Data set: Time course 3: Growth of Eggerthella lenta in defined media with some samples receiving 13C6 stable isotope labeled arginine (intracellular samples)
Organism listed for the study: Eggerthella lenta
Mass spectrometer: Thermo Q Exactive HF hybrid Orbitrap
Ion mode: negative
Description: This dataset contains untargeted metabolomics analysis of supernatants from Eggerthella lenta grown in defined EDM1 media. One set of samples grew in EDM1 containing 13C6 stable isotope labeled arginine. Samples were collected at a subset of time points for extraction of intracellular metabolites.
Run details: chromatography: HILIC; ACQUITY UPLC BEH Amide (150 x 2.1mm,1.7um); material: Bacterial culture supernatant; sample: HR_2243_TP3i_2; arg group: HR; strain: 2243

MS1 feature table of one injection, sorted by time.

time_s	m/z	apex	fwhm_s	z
527	321.037	2.0e4	7	-
527	382.203	1.8e5	7	-
528	279.031	6.2e4	8	-
528	586.305	4.3e4	4	-
529	522.225	2.1e5	7	1
529	135.030	1.8e5	14	-
529	129.936	1.7e5	11	-
529	174.926	9.9e4	7	1
529	596.260	8.7e4	7	-
529	366.039	5.5e4	7	-
529	277.082	4.5e4	9	-
529	176.039	2.7e4	12	-
529	137.024	2.4e4	5	-
529	238.088	2.4e4	5	-
529	100.953	2.3e4	11	-
529	174.930	1.8e4	4	-
529	144.891	1.7e4	4	-
529	124.955	1.6e4	3	-
529	145.927	1.5e4	7	-
529	242.101	1.5e5	9	-
529	180.067	1.1e5	5	-
529	377.187	6.8e4	7	-
529	218.082	5.1e4	9	-
529	263.031	4.9e4	7	-
529	231.999	4.5e4	14	-
529	237.084	4.3e4	9	-
529	119.035	4.2e4	23	-
529	521.222	2.7e4	6	-
529	147.927	2.3e4	10	-
529	725.323	2.0e4	5	-
529	144.955	1.9e4	15	-
529	189.889	1.5e4	3	-
530	216.085	1.5e5	9	-
530	300.068	8.0e4	11	-
530	461.150	6.6e4	7	-
530	93.008	4.1e4	160	-
530	171.932	3.6e4	13	-
530	189.940	3.2e4	4	-
530	215.082	3.2e4	5	-
530	61.979	2.4e4	6	-
